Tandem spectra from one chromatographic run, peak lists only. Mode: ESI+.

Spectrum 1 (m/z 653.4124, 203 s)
#mass/charge	norm. int.
111.041	19
133.084	29
177.110	19
181.085	20
185.164	20
213.159	23
239.150	22
305.158	25
327.196	19
337.105	26
349.186	19
393.213	27
437.236	32
525.288	21
641.885	40
642.379	20
644.363	50
644.861	20
650.399	100
650.901	90
651.392	45
651.844	24

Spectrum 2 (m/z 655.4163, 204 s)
#mass/charge	norm. int.
133.086	13
179.065	5
195.121	5
239.148	5
243.120	6
261.129	5
283.179	4
288.146	5
305.159	10
331.174	5
393.203	4
437.238	5
459.221	4
603.353	4
630.828	5
633.329	5
644.359	20
644.863	17
652.343	19
652.874	100
653.375	46
653.876	34

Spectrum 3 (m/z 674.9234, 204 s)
#mass/charge	norm. int.
133.086	46
155.070	10
243.124	11
305.159	20
337.103	14
349.179	17
365.131	40
375.207	14
393.205	19
394.215	10
437.237	22
481.264	24
525.291	14
633.846	10
663.896	39
664.395	25
664.901	15
666.375	34
666.877	21
672.412	100
672.909	42
673.411	32

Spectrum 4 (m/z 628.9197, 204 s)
#mass/charge	norm. int.
133.086	57
177.111	35
239.146	18
261.134	20
279.139	20
287.146	21
305.158	33
349.184	32
393.213	31
437.232	23
463.253	21
481.266	44
570.321	22
611.359	39
611.855	44
619.870	87
620.373	66
620.870	47
622.350	100
622.847	40
623.345	51
627.210	19

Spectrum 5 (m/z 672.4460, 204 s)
#mass/charge	norm. int.
113.061	31
133.086	87
134.090	26
217.099	40
243.126	33
287.145	39
305.157	39
349.182	50
393.207	28
419.228	23
437.233	39
481.256	33
482.265	23
503.256	23
525.287	23
663.903	100
664.401	39
664.902	47
666.368	61
666.869	28
667.371	32
670.814	30

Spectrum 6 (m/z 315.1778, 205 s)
#mass/charge	norm. int.
105.034	9
107.049	5
115.054	4
116.063	5
131.049	5
145.064	7
149.060	27
162.102	5
165.068	5
183.078	5
199.073	14
207.081	4
211.075	39
223.074	6
225.090	11
237.089	10
241.084	6
253.120	5
279.137	100
280.140	21
281.145	6
297.146	10

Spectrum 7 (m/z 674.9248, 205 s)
#mass/charge	norm. int.
111.043	20
133.086	40
177.114	13
195.120	13
239.148	18
243.121	23
287.143	15
335.190	18
365.135	19
377.212	13
437.233	15
481.261	19
525.291	19
655.381	12
663.891	38
664.398	15
664.910	12
666.373	34
667.376	12
672.412	100
672.912	67
673.410	37

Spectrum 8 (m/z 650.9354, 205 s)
#mass/charge	norm. int.
113.059	11
133.085	51
261.132	19
305.157	11
331.174	10
337.137	10
349.183	19
393.208	17
437.236	24
438.236	16
459.225	10
481.262	23
525.291	14
633.373	13
641.887	100
642.383	56
642.887	28
643.385	10
644.360	62
644.863	58
645.374	18
645.868	10

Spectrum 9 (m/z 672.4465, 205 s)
#mass/charge	norm. int.
111.042	39
133.086	68
134.089	31
179.100	31
181.050	43
217.103	37
239.151	57
305.156	35
373.179	31
393.211	32
437.233	100
481.258	40
525.281	40
526.292	31
569.317	45
617.510	30
663.892	68
664.400	58
664.900	48
666.373	54
666.876	35
670.888	32

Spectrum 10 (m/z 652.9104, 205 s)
#mass/charge	norm. int.
113.059	9
133.086	40
177.112	17
243.124	16
261.132	16
305.158	17
349.186	8
393.214	12
437.235	20
481.259	8
525.285	15
633.377	11
641.883	38
642.384	19
642.889	12
644.361	33
644.866	28
645.361	17
645.867	11
650.397	100
650.899	85
651.399	46

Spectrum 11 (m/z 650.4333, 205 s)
#mass/charge	norm. int.
113.060	16
133.085	84
177.112	24
217.102	18
261.131	16
287.155	15
331.180	16
337.104	37
349.186	20
393.213	33
437.236	24
481.262	19
525.290	24
569.314	26
613.336	15
641.883	100
642.382	63
642.880	26
643.389	26
644.363	50
644.858	80
645.363	26

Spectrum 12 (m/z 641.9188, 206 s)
#mass/charge	norm. int.
133.086	74
177.113	45
181.048	21
255.133	17
313.173	21
333.210	23
350.186	17
356.220	17
372.054	17
393.207	18
437.234	35
481.264	19
500.792	17
525.292	47
526.296	31
569.318	21
613.337	24
620.369	21
633.367	100
633.873	61
638.676	17
640.366	27

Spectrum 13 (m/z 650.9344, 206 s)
#mass/charge	norm. int.
125.058	19
133.086	81
155.070	20
175.099	18
177.112	23
305.156	25
337.107	50
338.107	19
349.178	28
393.206	22
437.234	28
481.262	21
525.287	21
536.304	19
569.314	20
611.361	26
641.879	100
642.382	47
642.887	27
644.359	49
644.864	41
646.379	27

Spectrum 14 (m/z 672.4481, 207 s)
#mass/charge	norm. int.
91.047	11
133.085	65
137.060	17
175.096	16
177.111	25
217.103	18
261.130	18
283.170	12
287.148	19
305.157	25
349.186	33
393.209	26
437.237	21
481.262	22
525.286	22
663.894	100
664.396	62
664.897	23
665.400	12
666.373	70
666.872	35
667.380	20

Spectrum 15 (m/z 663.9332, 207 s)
#mass/charge	norm. int.
131.068	16
133.085	100
134.086	15
155.072	22
156.071	17
157.084	17
177.113	27
239.147	16
271.101	17
287.148	15
331.176	28
349.181	18
351.208	16
393.204	33
399.101	18
419.229	22
437.234	24
481.260	20
525.293	21
655.386	61
655.889	54
662.345	18

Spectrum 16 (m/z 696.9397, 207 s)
#mass/charge	norm. int.
133.087	25
137.057	7
177.113	8
283.173	9
287.149	7
305.162	8
327.205	11
349.184	13
371.229	7
393.212	11
437.232	10
481.258	14
525.283	9
685.914	32
686.409	12
686.908	9
688.391	14
688.882	9
694.422	100
694.696	9
694.924	58
695.423	36

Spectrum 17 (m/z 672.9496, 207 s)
#mass/charge	norm. int.
113.060	19
133.086	74
155.068	19
177.112	16
217.104	22
261.135	19
287.149	20
305.155	20
349.186	52
393.209	35
437.237	35
481.261	57
525.288	56
549.285	15
663.897	100
664.397	75
664.895	38
665.399	17
666.376	58
666.872	84
667.379	34
667.876	18

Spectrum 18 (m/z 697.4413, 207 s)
#mass/charge	norm. int.
111.044	12
113.059	11
133.086	49
134.087	11
139.076	10
155.069	17
177.112	27
287.146	11
349.183	14
393.216	11
437.241	19
525.286	14
569.303	11
685.909	15
686.411	20
686.912	15
689.387	18
694.423	100
694.922	58
695.377	13
695.424	29
695.926	13

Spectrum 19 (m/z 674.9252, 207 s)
#mass/charge	norm. int.
133.086	27
177.111	10
239.148	8
261.134	13
305.158	11
331.176	7
349.182	11
393.211	10
437.236	14
481.263	16
525.288	16
613.345	6
655.390	7
663.894	30
664.394	26
664.897	10
666.374	39
666.875	17
667.370	7
672.409	100
672.911	71
673.410	48

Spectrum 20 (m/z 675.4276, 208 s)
#mass/charge	norm. int.
133.085	73
177.111	14
217.104	12
261.132	12
305.157	16
337.108	10
349.180	10
393.208	12
481.261	28
525.286	22
569.325	11
655.382	10
663.896	35
664.396	23
664.898	13
666.374	46
666.877	27
667.376	19
672.409	100
672.911	58
673.411	27
673.908	16

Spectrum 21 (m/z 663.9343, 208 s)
#mass/charge	norm. int.
111.043	20
131.068	20
133.085	100
177.110	61
239.146	19
243.118	16
261.130	15
283.174	23
287.155	15
305.153	21
309.158	18
323.146	32
393.207	27
413.244	21
437.240	24
481.262	22
654.702	20
655.378	43
655.887	28
661.344	25
662.343	33
662.419	16

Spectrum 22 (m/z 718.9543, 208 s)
#mass/charge	norm. int.
133.086	41
137.061	10
166.092	10
177.110	17
199.092	10
287.142	8
349.186	13
393.211	13
419.227	10
437.240	11
481.260	8
525.293	9
526.281	10
657.376	11
707.922	24
708.424	13
708.924	14
710.401	17
710.901	12
716.436	100
716.936	60
717.436	46

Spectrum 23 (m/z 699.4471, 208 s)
#mass/charge	norm. int.
133.086	9
155.071	6
177.112	5
199.095	3
305.157	6
349.184	8
375.206	4
393.214	5
437.234	5
463.257	5
481.260	5
525.290	10
674.363	4
688.385	15
688.890	10
689.389	7
695.427	3
695.925	4
696.369	23
696.899	100
697.402	63
697.900	28

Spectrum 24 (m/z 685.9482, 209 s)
#mass/charge	norm. int.
131.070	100
133.085	90
137.058	28
155.068	35
177.114	42
195.119	31
243.130	37
283.176	25
287.149	28
305.160	26
331.174	32
349.181	34
437.232	60
481.260	28
525.288	28
677.395	71
677.901	44
678.397	28
682.873	29
683.220	26
683.341	31
684.365	40

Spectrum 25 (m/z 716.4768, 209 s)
#mass/charge	norm. int.
133.087	100
151.075	26
177.110	31
181.051	25
239.149	22
261.137	21
325.102	21
329.154	21
343.107	35
349.182	19
375.198	22
393.208	41
437.233	59
481.263	71
525.285	20
625.371	26
686.409	21
707.926	49
708.421	53
708.923	38
710.400	35
710.896	21

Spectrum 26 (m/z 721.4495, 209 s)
#mass/charge	norm. int.
133.085	38
134.094	6
137.060	8
177.113	5
181.050	15
221.136	6
261.127	9
331.163	6
343.104	10
393.208	9
481.264	5
507.286	5
525.288	6
541.038	6
701.401	6
710.403	18
710.905	14
717.435	7
718.382	26
718.913	100
719.414	75
719.919	46

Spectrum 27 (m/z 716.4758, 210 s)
#mass/charge	norm. int.
133.085	70
155.070	25
177.110	61
199.096	30
243.125	31
283.177	30
287.149	20
305.157	25
331.174	19
343.100	24
349.186	61
393.214	21
437.233	27
481.262	36
525.289	24
526.285	30
707.920	100
708.425	54
708.925	39
710.406	36
710.899	53
711.397	21

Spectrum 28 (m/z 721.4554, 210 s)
#mass/charge	norm. int.
133.085	13
177.110	4
243.122	3
261.131	3
287.149	3
305.158	3
349.181	6
393.209	5
394.223	3
435.220	3
437.231	3
481.263	10
525.286	5
710.401	11
710.901	10
711.405	5
717.440	3
717.950	4
718.383	15
718.914	100
719.415	60
719.916	39

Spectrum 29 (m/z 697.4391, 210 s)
#mass/charge	norm. int.
111.045	14
131.070	12
133.086	68
155.070	21
177.112	42
199.094	19
239.150	13
283.175	20
349.185	17
393.210	15
437.241	14
481.262	24
569.317	19
677.898	15
685.906	32
686.406	16
686.903	16
688.380	24
694.421	100
694.930	73
695.230	14
695.424	27

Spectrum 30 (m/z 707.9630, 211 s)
#mass/charge	norm. int.
89.060	23
133.085	100
155.068	30
177.111	58
181.088	23
239.149	20
243.121	20
261.127	27
305.157	19
327.198	21
331.172	24
332.178	20
365.136	28
366.136	26
393.213	32
419.229	26
437.233	26
481.250	21
588.850	21
613.339	22
699.411	28
699.912	50

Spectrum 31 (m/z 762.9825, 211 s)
#mass/charge	norm. int.
133.085	28
137.062	6
189.123	7
221.143	8
239.146	6
287.146	9
305.153	9
331.170	7
349.185	12
371.173	6
437.235	13
525.290	12
534.193	6
569.314	8
613.344	9
751.945	11
752.445	13
752.960	7
760.461	100
760.963	79
761.346	6
761.465	24

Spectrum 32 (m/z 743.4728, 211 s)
#mass/charge	norm. int.
133.086	12
177.111	7
203.067	3
305.158	7
327.209	4
349.184	4
371.226	4
437.236	7
481.265	4
525.292	6
561.293	4
569.326	5
701.409	4
721.374	4
732.414	10
732.917	7
738.839	4
739.899	4
740.394	16
740.924	84
741.430	100
741.930	28

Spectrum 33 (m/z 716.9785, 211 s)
#mass/charge	norm. int.
111.043	17
133.085	100
177.113	20
239.149	29
261.129	20
287.147	24
305.158	25
331.173	24
343.098	18
349.181	26
393.210	42
437.235	37
481.259	55
525.288	29
569.316	28
636.322	17
707.927	42
708.423	36
708.927	19
710.403	21
710.905	38
715.086	21

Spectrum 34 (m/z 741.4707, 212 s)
#mass/charge	norm. int.
133.086	41
177.110	13
217.103	7
261.131	10
287.145	11
305.159	8
349.185	17
393.210	12
437.234	15
438.239	8
481.263	17
525.289	8
569.316	11
729.938	20
730.439	18
732.416	14
732.918	12
733.408	8
738.448	86
738.953	100
739.454	60
739.956	23

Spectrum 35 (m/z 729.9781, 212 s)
#mass/charge	norm. int.
113.060	14
133.086	100
137.057	12
177.113	21
239.142	12
283.173	13
305.156	17
331.167	12
343.100	12
375.210	13
394.216	12
437.234	12
438.243	15
507.279	13
547.271	18
569.317	15
721.419	28
721.916	20
722.430	14
726.909	14
727.360	12
728.396	14

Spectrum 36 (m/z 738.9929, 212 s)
#mass/charge	norm. int.
99.044	30
133.086	100
155.069	20
177.114	48
261.131	27
283.176	19
305.154	33
306.159	20
331.175	28
349.182	21
393.209	35
437.236	44
438.240	26
481.264	27
525.287	43
569.321	26
729.935	64
730.437	68
730.939	37
731.427	23
732.414	54
732.918	37

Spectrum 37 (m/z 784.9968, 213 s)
#mass/charge	norm. int.
111.042	6
133.087	26
161.118	6
177.111	20
199.089	6
209.112	7
221.142	9
223.148	6
305.154	8
375.210	6
393.208	11
394.209	8
437.238	12
507.278	9
525.288	10
569.317	12
774.460	20
774.968	7
776.441	11
782.472	100
782.978	75
783.483	32

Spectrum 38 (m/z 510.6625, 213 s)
#mass/charge	norm. int.
89.061	16
133.086	46
134.089	21
177.112	25
221.142	21
283.178	26
287.149	20
327.203	40
371.225	28
393.209	20
415.258	20
437.235	23
459.283	19
501.966	41
502.304	26
503.286	67
503.953	25
507.313	57
507.977	33
508.315	18
508.612	42
508.962	100

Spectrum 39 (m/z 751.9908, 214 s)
#mass/charge	norm. int.
113.061	25
133.086	100
177.109	30
291.157	17
331.180	18
337.880	15
375.204	36
393.212	19
401.236	15
410.174	15
419.228	13
425.753	14
438.236	16
458.195	15
481.262	23
523.297	14
525.291	26
657.371	17
743.438	32
743.942	17
749.415	15
749.849	14

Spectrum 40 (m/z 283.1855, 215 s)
#mass/charge	norm. int.
89.056	2
107.049	100
108.052	9
121.064	2
125.095	2
130.050	3
133.064	15
134.070	3
139.112	5
147.079	8
148.085	2
163.155	2
167.143	3
175.116	3
189.127	27
223.092	2
243.097	2
243.231	2
249.185	2
265.152	3
281.156	4

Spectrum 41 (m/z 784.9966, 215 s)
#mass/charge	norm. int.
95.049	4
133.085	23
134.089	4
177.111	5
243.121	5
287.146	6
349.181	5
353.212	4
437.237	6
481.262	14
525.289	8
569.314	6
613.337	4
773.962	6
774.469	8
774.973	4
775.471	4
776.443	6
776.930	4
782.474	100
782.977	70
783.480	40

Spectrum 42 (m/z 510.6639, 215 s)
#mass/charge	norm. int.
111.044	34
131.067	22
133.085	99
137.061	28
157.091	26
175.107	22
177.113	100
178.118	24
195.125	28
221.139	68
239.148	60
254.146	27
283.174	50
371.229	30
401.903	42
415.252	38
459.283	44
496.293	22
501.961	25
503.290	22
504.306	25
507.306	24

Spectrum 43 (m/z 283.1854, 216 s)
#mass/charge	norm. int.
107.049	100
108.051	4
109.101	3
111.118	2
121.066	6
133.064	9
143.104	4
147.080	7
153.065	3
181.072	3
187.171	3
189.127	20
190.129	5
191.185	3
195.081	3
197.060	5
211.076	5
223.093	4
243.227	4
251.201	3
274.134	3
281.154	5

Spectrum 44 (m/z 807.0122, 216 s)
#mass/charge	norm. int.
111.042	6
133.085	33
177.112	14
221.137	6
287.155	7
295.111	6
305.160	7
331.175	6
349.182	8
393.210	14
437.236	6
477.221	6
481.264	6
521.267	6
525.288	9
613.344	7
796.476	12
798.456	12
798.955	11
804.488	100
804.990	84
805.489	34

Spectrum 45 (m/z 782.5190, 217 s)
#mass/charge	norm. int.
113.060	13
133.087	36
173.077	15
177.111	15
239.151	13
283.177	17
305.159	16
349.181	13
363.184	26
365.136	100
366.136	14
367.205	16
393.214	20
437.229	16
481.259	16
525.286	22
569.306	24
614.352	14
773.955	23
774.464	18
775.484	14
780.320	14

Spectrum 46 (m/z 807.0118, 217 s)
#mass/charge	norm. int.
133.086	16
177.112	8
239.147	5
349.183	9
350.193	4
393.222	7
394.213	4
463.254	4
482.265	4
525.288	10
569.316	6
639.343	4
657.365	5
795.972	14
796.475	6
796.991	6
798.449	7
798.948	7
799.445	4
804.489	100
804.992	73
805.495	37

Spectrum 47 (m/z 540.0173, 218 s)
#mass/charge	norm. int.
95.048	19
133.086	100
177.112	52
195.122	18
221.140	38
239.149	24
283.173	32
331.173	18
371.227	19
393.216	22
415.254	29
459.277	43
503.303	25
510.974	21
525.299	42
531.313	23
531.661	17
532.631	27
532.969	22
536.665	31
537.335	22
538.306	39

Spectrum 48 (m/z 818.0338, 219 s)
#mass/charge	norm. int.
89.058	52
113.054	46
131.089	63
133.086	100
143.084	48
177.111	65
179.116	44
193.051	44
219.083	44
219.130	44
220.144	50
246.147	44
275.169	73
330.051	54
346.193	48
393.210	69
481.257	46
501.224	46
507.949	46
545.333	50
643.241	65
816.225	48

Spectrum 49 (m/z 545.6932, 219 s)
#mass/charge	norm. int.
131.072	18
133.087	100
177.109	32
217.131	15
265.175	21
283.181	22
289.164	16
331.182	16
337.099	18
393.211	36
437.240	19
463.247	22
481.266	28
482.269	19
525.286	17
536.654	21
538.304	37
538.643	36
539.975	46
540.319	58
540.355	19
540.653	33

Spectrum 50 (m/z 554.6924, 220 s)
#mass/charge	norm. int.
127.079	36
133.085	84
177.112	100
265.164	49
283.177	55
327.201	34
371.228	40
431.259	36
446.261	38
481.252	47
503.305	54
504.954	36
525.296	34
540.646	41
545.995	34
546.330	36
547.319	61
547.645	45
551.341	49
551.674	48
552.007	39
552.987	74

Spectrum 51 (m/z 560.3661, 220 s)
#mass/charge	norm. int.
133.086	69
273.131	41
283.177	31
287.152	37
327.202	41
331.197	31
349.182	34
393.203	39
437.239	31
481.266	43
525.283	57
526.288	44
548.328	31
551.340	33
552.983	94
553.322	100
553.659	55
553.987	33
554.651	75
554.993	97
555.336	66
558.660	33

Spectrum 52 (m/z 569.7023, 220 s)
#mass/charge	norm. int.
133.086	39
134.087	14
177.112	31
195.123	14
349.170	13
393.216	19
481.264	22
482.258	15
525.292	22
526.292	16
545.283	14
547.326	14
561.005	25
561.987	36
562.320	34
562.657	21
566.012	55
566.346	46
567.018	15
567.305	30
567.661	100
567.993	63

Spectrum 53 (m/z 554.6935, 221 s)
#mass/charge	norm. int.
111.042	26
133.085	100
137.059	25
177.111	65
195.126	22
201.111	23
223.160	28
265.131	24
283.178	35
320.190	23
387.229	26
437.236	28
451.930	25
459.280	23
460.284	26
539.988	25
540.324	30
540.668	23
551.329	41
551.684	33
552.338	27
552.978	24

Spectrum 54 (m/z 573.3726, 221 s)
#mass/charge	norm. int.
95.051	19
113.059	22
133.085	61
177.113	22
221.136	29
327.197	33
481.261	55
525.287	37
560.339	66
560.659	25
566.014	61
566.347	60
567.010	24
567.329	23
567.664	100
568.001	83
568.338	30
569.321	42
569.661	46
570.005	41
570.341	53
571.683	68

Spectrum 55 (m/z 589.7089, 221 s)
#mass/charge	norm. int.
133.086	42
239.147	23
481.260	36
525.286	39
569.321	20
575.345	47
575.682	22
577.002	27
577.331	28
580.688	31
582.339	96
582.674	60
583.010	36
583.341	29
583.999	38
584.321	44
586.362	27
586.692	30
587.034	23
587.299	36
587.651	28
588.013	100

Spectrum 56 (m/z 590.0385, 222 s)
#mass/charge	norm. int.
133.086	60
177.114	22
223.145	22
283.168	22
393.212	34
481.259	26
482.266	43
525.279	49
569.319	28
576.648	22
582.003	34
582.336	59
582.669	30
583.016	32
583.996	64
584.329	28
584.663	28
585.055	28
586.697	23
587.658	25
588.014	100
588.348	60

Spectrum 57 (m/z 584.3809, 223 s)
#mass/charge	norm. int.
133.085	100
137.059	26
177.112	38
221.132	19
309.190	19
331.176	15
371.232	24
415.258	27
459.274	18
481.256	24
503.302	28
554.991	15
569.339	25
569.994	20
576.024	18
576.988	21
577.331	15
581.354	32
581.688	23
582.000	19
582.347	34
582.683	26

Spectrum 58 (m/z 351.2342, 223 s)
#mass/charge	norm. int.
97.067	57
149.092	41
157.106	43
159.126	63
163.118	43
170.020	43
183.945	45
207.139	29
226.080	59
263.082	41
267.044	43
279.111	49
283.151	45
286.062	43
291.054	47
293.072	41
303.243	41
333.197	51
334.250	41
349.161	100
349.193	96

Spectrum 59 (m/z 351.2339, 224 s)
#mass/charge	norm. int.
121.067	16
137.089	16
153.124	20
155.156	16
171.079	18
195.099	16
202.079	19
211.158	17
217.075	20
229.071	20
263.147	22
265.144	21
267.167	19
270.064	16
284.065	18
305.074	18
310.120	30
328.193	19
331.191	23
349.158	44
349.197	100
349.315	18

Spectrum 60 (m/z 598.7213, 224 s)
#mass/charge	norm. int.
113.059	26
133.086	100
177.110	27
209.149	19
215.747	17
221.138	30
283.178	31
287.149	38
327.201	17
375.204	20
419.237	21
459.269	23
482.286	23
556.073	18
584.011	47
589.686	28
590.015	24
591.344	19
595.355	17
595.692	29
596.028	22
597.010	39

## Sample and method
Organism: Homo sapiens
Acquired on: maXis
Preparation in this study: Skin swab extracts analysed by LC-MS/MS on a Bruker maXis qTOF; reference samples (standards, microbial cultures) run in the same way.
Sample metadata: material: skin swab
Study: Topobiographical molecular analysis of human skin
